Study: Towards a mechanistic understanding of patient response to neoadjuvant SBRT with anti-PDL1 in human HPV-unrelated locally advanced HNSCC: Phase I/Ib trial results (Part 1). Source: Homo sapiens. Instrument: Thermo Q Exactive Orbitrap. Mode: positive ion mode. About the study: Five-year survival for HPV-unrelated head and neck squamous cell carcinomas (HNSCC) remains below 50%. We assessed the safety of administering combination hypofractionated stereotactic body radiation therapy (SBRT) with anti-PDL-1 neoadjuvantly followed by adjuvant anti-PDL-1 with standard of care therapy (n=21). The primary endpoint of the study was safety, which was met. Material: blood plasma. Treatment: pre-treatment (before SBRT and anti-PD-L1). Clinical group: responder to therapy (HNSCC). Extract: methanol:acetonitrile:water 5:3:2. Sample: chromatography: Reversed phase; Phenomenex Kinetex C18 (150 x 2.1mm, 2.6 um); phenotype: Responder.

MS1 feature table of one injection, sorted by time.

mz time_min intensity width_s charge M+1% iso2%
196.997 3.89 4.9e4 3 - - -
165.068 3.89 4.9e4 7 - - -
137.065 3.89 4.4e4 2 - - -
111.537 3.89 4.3e4 3 - - -
103.039 3.89 4.2e4 3 - - -
115.087 3.89 3.6e4 3 - - -
136.087 3.89 3.5e4 2 - - -
291.012 3.90 1.4e5 5 - - -
182.526 3.90 1.3e5 5 - - -
82.066 3.90 1.3e5 15 - - -
196.993 3.90 1.2e5 17 - - -
172.523 3.90 1.1e5 4 - - -
83.082 3.90 9.5e4 9 - - -
185.023 3.90 8.0e4 6 - - -
362.049 3.90 7.9e4 5 - - -
339.038 3.90 7.5e4 7 - - -
198.011 3.90 7.1e4 8 - - -
150.528 3.90 6.9e4 5 - - -
239.118 3.90 6.8e4 6 - - -
153.033 3.90 5.5e4 12 - - -
124.051 3.90 5.0e4 4 - - -
656.225 3.90 1.5e5 12 1 60 36
321.023 3.90 1.4e5 4 - - -
332.039 3.90 1.1e5 3 - - -
170.081 3.90 7.1e4 21 - - -
161.015 3.90 5.6e4 7 - - -
338.342 3.90 5.2e4 5 - - -
354.041 3.90 4.8e4 4 - - -
297.243 3.90 4.8e4 6 - - -
513.094 3.90 4.3e4 3 - - -
300.049 3.90 3.8e4 3 - - -
378.240 3.91 1.2e5 5 - - -
196.024 3.91 8.4e4 7 - - -
323.019 3.91 6.2e4 13 - - -
264.090 3.91 3.5e4 5 - - -
318.060 3.92 1.8e5 10 - - -
182.081 3.92 5.0e4 7 - - -
125.096 3.92 3.8e4 3 - - -
130.069 3.92 3.7e4 3 - - -
171.035 3.93 3.5e4 2 - - -
127.050 3.94 1.1e5 12 - - -
83.040 3.94 7.2e4 3 - - -
493.136 3.94 4.4e4 4 - - -
89.060 3.94 4.2e4 2 - - -
166.991 3.95 2.1e5 17 - - -
83.487 3.95 6.9e4 10 - - -
158.118 3.95 5.8e4 2 - - -
224.992 3.95 5.4e4 4 - - -
141.051 3.95 5.2e4 4 - - -
173.079 3.95 4.8e4 6 - - -
156.102 3.95 4.6e4 5 - - -
88.113 3.95 4.2e4 3 - - -
87.056 3.95 9.1e4 8 - - -
128.107 3.95 8.9e4 27 - - -
127.087 3.95 6.3e4 7 - - -
139.112 3.95 4.7e4 4 - - -
388.020 3.95 3.6e4 2 - - -
102.067 3.96 1.8e5 20 - - -
110.522 3.96 1.8e5 3 - - -
178.084 3.96 1.6e5 14 - - -
323.981 3.96 8.5e4 11 - - -
350.015 3.96 7.9e4 9 - - -
117.066 3.96 7.4e4 7 - - -
85.067 3.96 7.0e4 1 - - -
175.071 3.96 6.7e4 11 - - -
293.007 3.96 6.5e4 6 - - -
193.999 3.96 6.1e4 13 - - -
518.095 3.96 5.9e4 6 - - -
326.937 3.96 5.4e4 5 - - -
199.029 3.96 5.1e4 3 - - -
181.072 3.96 5.0e4 3 - - -
179.991 3.96 4.7e4 14 - - -
182.033 3.96 4.6e4 4 - - -
126.066 3.96 4.5e4 2 - - -
189.076 3.96 4.5e4 5 - - -
160.097 3.96 4.5e4 2 - - -
113.017 3.96 4.4e4 3 - - -
290.305 3.96 1.4e5 4 - - -
340.020 3.96 8.3e4 13 - - -
584.205 3.96 7.5e4 10 - - -
147.113 3.96 7.4e4 15 - - -
469.178 3.96 7.0e4 16 - - -
299.257 3.96 6.3e4 19 - - -
127.972 3.96 5.3e4 14 - - -
103.039 3.96 4.1e4 4 - - -
295.930 3.97 1.3e5 5 - - -
629.105 3.97 7.9e4 14 - - -
129.525 3.97 4.5e4 5 - - -
480.157 3.97 4.2e4 6 - - -
115.076 3.97 3.7e4 4 - - -
169.997 3.97 5.4e4 14 - - -
195.020 3.98 1.5e5 7 - - -
237.511 3.98 6.7e4 6 - - -
168.066 3.98 6.6e4 11 - - -
105.111 3.98 6.2e4 5 - - -
173.514 3.98 2.8e5 4 - - -
112.967 3.98 2.2e5 6 - - -
110.024 3.98 2.0e5 10 - - -
536.165 3.98 1.4e5 22 - - -
175.511 3.98 1.3e5 10 - - -
